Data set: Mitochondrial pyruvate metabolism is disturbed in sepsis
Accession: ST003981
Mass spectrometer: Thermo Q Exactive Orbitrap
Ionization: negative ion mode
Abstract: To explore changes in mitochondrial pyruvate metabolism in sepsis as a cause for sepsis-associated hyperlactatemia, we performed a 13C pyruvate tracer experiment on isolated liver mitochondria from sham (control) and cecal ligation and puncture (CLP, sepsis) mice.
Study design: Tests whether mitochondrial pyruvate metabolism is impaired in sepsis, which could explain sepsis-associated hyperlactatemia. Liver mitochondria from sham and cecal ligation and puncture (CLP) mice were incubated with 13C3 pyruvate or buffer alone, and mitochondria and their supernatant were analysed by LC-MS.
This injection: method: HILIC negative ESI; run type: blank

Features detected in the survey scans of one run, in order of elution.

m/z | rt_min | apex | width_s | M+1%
186.077 | 1.73 | 5.3e5 | 14 | -
274.115 | 1.73 | 3.2e5 | 6 | -
302.232 | 1.74 | 4.1e6 | 5 | 17
288.217 | 1.74 | 5.9e5 | 5 | -
290.146 | 1.74 | 5.3e5 | 5 | -
130.087 | 1.74 | 4.3e5 | 15 | -
262.115 | 1.74 | 3.5e5 | 5 | -
276.131 | 1.74 | 3.2e5 | 5 | -
318.227 | 1.75 | 4.3e5 | 14 | -
185.045 | 1.76 | 3.3e5 | 13 | -
141.017 | 1.77 | 1.4e7 | 5 | -
368.152 | 1.78 | 4.9e5 | 9 | -
100.934 | 1.81 | 4.0e6 | 16 | -
119.035 | 1.81 | 3.0e6 | 80 | 5
116.921 | 1.81 | 1.8e6 | 16 | 7
153.056 | 1.81 | 1.4e6 | 39 | -
174.113 | 1.81 | 9.5e5 | 15 | -
113.926 | 1.81 | 8.3e5 | 17 | -
227.148 | 1.81 | 5.2e5 | 26 | -
147.030 | 1.81 | 4.3e5 | 9 | -
141.017 | 1.82 | 1.3e7 | 6 | -
130.944 | 1.82 | 7.1e6 | 16 | -
101.024 | 1.82 | 6.0e6 | 84 | -
115.040 | 1.82 | 5.9e6 | 212 | -
89.024 | 1.82 | 5.0e6 | 25 | -
103.040 | 1.82 | 4.5e6 | 22 | -
75.009 | 1.82 | 3.6e6 | 29 | -
131.944 | 1.82 | 8.0e5 | 16 | -
117.919 | 1.82 | 4.7e5 | 16 | -
147.030 | 1.89 | 4.0e5 | 16 | -
397.919 | 1.96 | 4.0e5 | 45 | -
411.934 | 1.97 | 1.4e6 | 48 | 7
236.971 | 1.99 | 1.3e7 | 85 | -
412.932 | 1.99 | 9.7e5 | 37 | -
235.978 | 1.99 | 9.5e5 | 2 | -
410.937 | 1.99 | 7.2e5 | 45 | -
356.905 | 1.99 | 3.4e5 | 68 | -
291.988 | 2.00 | 7.8e5 | 51 | -
370.921 | 2.03 | 1.2e6 | 55 | -
448.899 | 2.04 | 6.0e5 | 61 | -
447.901 | 2.04 | 5.5e5 | 67 | -
115.921 | 2.06 | 4.8e6 | 4 | -
369.923 | 2.07 | 9.8e5 | 69 | -
371.919 | 2.08 | 3.8e5 | 54 | -
213.078 | 2.09 | 1.4e6 | 23 | -
115.921 | 2.12 | 4.3e6 | 4 | -
213.078 | 2.19 | 1.5e6 | 11 | -
116.929 | 2.21 | 8.5e6 | 3 | -
207.967 | 2.22 | 5.1e5 | 79 | -
235.978 | 2.25 | 1.1e6 | 3 | -
147.030 | 2.25 | 3.6e5 | 18 | -
116.929 | 2.26 | 9.6e6 | 5 | -
115.921 | 2.26 | 4.5e6 | 9 | -
101.024 | 2.28 | 4.8e6 | 47 | -
116.929 | 2.33 | 9.2e6 | 4 | -
115.921 | 2.33 | 4.4e6 | 8 | -
213.078 | 2.35 | 1.7e6 | 10 | -
116.929 | 2.40 | 9.0e6 | 3 | -
116.929 | 2.46 | 8.9e6 | 2 | -
115.921 | 2.48 | 4.9e6 | 3 | -
213.078 | 2.52 | 1.9e6 | 7 | -
147.030 | 2.60 | 3.6e5 | 13 | -
116.929 | 2.67 | 8.3e6 | 5 | -
116.929 | 2.76 | 8.6e6 | 4 | -
115.921 | 2.76 | 4.2e6 | 9 | -
116.929 | 2.93 | 9.1e6 | 13 | -
115.921 | 2.94 | 4.3e6 | 4 | -
115.921 | 3.07 | 4.4e6 | 16 | -
116.929 | 3.16 | 8.9e6 | 5 | -
116.929 | 3.25 | 9.5e6 | 7 | -
115.921 | 3.25 | 4.5e6 | 10 | -
147.030 | 3.25 | 3.2e5 | 9 | -
147.030 | 3.29 | 3.6e5 | 9 | -
109.029 | 3.56 | 2.9e6 | 22 | -
116.929 | 3.57 | 8.7e6 | 8 | -
116.929 | 3.69 | 8.7e6 | 16 | -
147.030 | 3.88 | 3.3e5 | 21 | -
131.035 | 4.02 | 3.3e6 | 187 | -
113.024 | 4.02 | 3.0e6 | 164 | -
116.929 | 4.07 | 9.4e6 | 8 | -
147.030 | 4.09 | 3.5e5 | 5 | -
116.929 | 4.15 | 8.3e6 | 3 | -
213.078 | 4.16 | 1.9e6 | 5 | -
116.929 | 4.19 | 8.1e6 | 4 | -
141.017 | 4.25 | 9.8e6 | 6 | -
116.929 | 4.27 | 9.0e6 | 6 | -
116.929 | 4.32 | 9.2e6 | 4 | -
147.030 | 4.32 | 3.3e5 | 4 | -
141.017 | 4.33 | 1.1e7 | 5 | -
116.929 | 4.42 | 8.9e6 | 6 | -
115.921 | 4.42 | 3.3e6 | 4 | -
141.017 | 4.56 | 1.1e7 | 6 | -
116.929 | 4.67 | 1.0e7 | 13 | -
141.017 | 4.78 | 1.1e7 | 11 | -
99.009 | 4.87 | 1.1e6 | 19 | -
141.017 | 4.91 | 1.2e7 | 18 | -
116.929 | 4.91 | 1.1e7 | 15 | -
115.921 | 4.91 | 3.3e6 | 113 | -
99.009 | 5.06 | 1.0e6 | 2 | -
99.009 | 5.09 | 1.1e6 | 8 | -
116.929 | 5.11 | 1.1e7 | 2 | -
141.017 | 5.22 | 1.3e7 | 6 | -
116.929 | 5.25 | 1.2e7 | 4 | -
141.019 | 5.30 | 4.1e5 | 3 | -
116.929 | 5.39 | 1.2e7 | 3 | -
141.019 | 5.41 | 5.0e5 | 6 | -
116.929 | 5.52 | 1.1e7 | 5 | -
141.019 | 5.53 | 4.4e5 | 11 | -
194.906 | 5.57 | 1.0e6 | 119 | -
116.929 | 5.58 | 1.3e7 | 10 | -
141.017 | 5.62 | 1.4e7 | 16 | -
147.030 | 5.62 | 3.2e5 | 5 | -
116.929 | 5.67 | 1.3e7 | 3 | -
141.017 | 5.70 | 1.4e7 | 2 | -
116.929 | 5.70 | 1.4e7 | 4 | -
141.017 | 5.76 | 1.4e7 | 6 | -
147.030 | 5.77 | 3.3e5 | 9 | -
116.929 | 5.80 | 1.3e7 | 16 | -
96.970 | 5.83 | 2.9e6 | 190 | -
147.030 | 5.83 | 3.5e5 | 4 | -
141.019 | 5.90 | 5.2e5 | 8 | -
141.017 | 6.00 | 1.3e7 | 11 | -
113.024 | 6.01 | 2.8e6 | 5 | -
147.030 | 6.01 | 3.2e5 | 4 | -
147.030 | 6.10 | 3.4e5 | 3 | -
141.017 | 6.11 | 1.5e7 | 10 | -
116.929 | 6.11 | 1.4e7 | 9 | -
308.207 | 6.17 | 3.4e5 | 214 | -
116.929 | 6.18 | 1.3e7 | 3 | -
99.009 | 6.22 | 1.3e6 | 63 | -
116.929 | 6.24 | 1.4e7 | 5 | -
158.119 | 6.25 | 9.4e6 | 6 | 8
335.077 | 6.25 | 8.8e5 | 6 | -
240.121 | 6.25 | 5.9e5 | 6 | -
334.079 | 6.25 | 5.6e5 | 6 | -
101.024 | 6.29 | 4.5e6 | 96 | -
119.035 | 6.30 | 2.8e6 | 216 | -
369.923 | 6.31 | 4.6e5 | 82 | -
236.971 | 6.32 | 1.3e7 | 16 | -
155.002 | 6.32 | 5.7e6 | 133 | -
257.924 | 6.32 | 7.2e5 | 102 | -
75.009 | 6.33 | 2.9e6 | 187 | -
370.921 | 6.33 | 5.1e5 | 86 | -
447.901 | 6.39 | 5.1e5 | 88 | -
448.899 | 6.39 | 5.0e5 | 88 | -
308.170 | 6.40 | 4.4e5 | 183 | -
99.009 | 6.41 | 1.3e6 | 6 | -
213.078 | 6.42 | 1.1e6 | 5 | -
304.957 | 6.47 | 4.2e5 | 127 | -
410.937 | 6.48 | 3.5e5 | 168 | -
141.019 | 6.49 | 4.6e5 | 6 | -
99.009 | 6.54 | 1.3e6 | 3 | -
210.999 | 6.62 | 8.0e5 | 376 | -
115.040 | 6.64 | 4.8e6 | 25 | -
113.024 | 6.64 | 2.8e6 | 70 | -
213.078 | 6.65 | 1.2e6 | 8 | -
179.073 | 6.65 | 8.0e5 | 8 | -
273.031 | 6.65 | 7.3e5 | 8 | -
239.094 | 6.65 | 6.9e5 | 8 | -
139.081 | 6.65 | 5.3e5 | 7 | -
112.098 | 6.66 | 1.1e6 | 7 | -
156.088 | 6.66 | 5.0e5 | 8 | -
156.085 | 6.67 | 2.0e6 | 8 | -
274.029 | 6.67 | 1.1e6 | 9 | -
155.079 | 6.67 | 4.8e5 | 8 | -
138.074 | 6.67 | 4.5e5 | 8 | -
213.078 | 6.77 | 1.3e6 | 6 | -
132.067 | 6.94 | 6.6e5 | 218 | -
302.962 | 6.95 | 1.2e6 | 126 | -
213.078 | 6.96 | 1.1e6 | 9 | -
184.896 | 6.96 | 9.5e5 | 161 | -
183.898 | 6.96 | 4.9e5 | 118 | -
353.942 | 7.04 | 7.6e5 | 162 | -
280.175 | 7.06 | 6.3e5 | 216 | -
316.121 | 7.10 | 7.6e5 | 168 | -
101.024 | 7.16 | 5.4e6 | 54 | -
262.165 | 7.16 | 1.1e6 | 229 | 13
176.093 | 7.16 | 3.4e5 | 358 | -
115.040 | 7.17 | 5.0e6 | 29 | -
202.987 | 7.22 | 8.9e5 | 223 | -
303.960 | 7.24 | 1.8e6 | 167 | -
213.078 | 7.24 | 1.1e6 | 52 | -
113.024 | 7.27 | 2.7e6 | 5 | -
368.152 | 7.31 | 5.8e5 | 141 | -
140.108 | 7.32 | 3.2e6 | 257 | -
384.965 | 7.33 | 3.3e5 | 164 | -
385.963 | 7.34 | 3.5e5 | 164 | -
98.061 | 7.41 | 5.7e5 | 229 | -
187.010 | 7.45 | 3.6e5 | 174 | -
113.024 | 7.47 | 2.8e6 | 10 | -
140.986 | 7.47 | 8.5e5 | 217 | -
199.061 | 7.59 | 5.3e5 | 16 | -
113.024 | 7.60 | 2.7e6 | 8 | -
139.040 | 7.60 | 6.8e5 | 9 | -
113.024 | 7.73 | 2.7e6 | 9 | -
199.061 | 7.73 | 4.9e5 | 3 | -
322.185 | 7.77 | 1.7e6 | 257 | -
113.024 | 7.89 | 2.8e6 | 17 | -
115.921 | 7.91 | 7.8e6 | 58 | -
306.191 | 7.92 | 4.3e5 | 224 | -
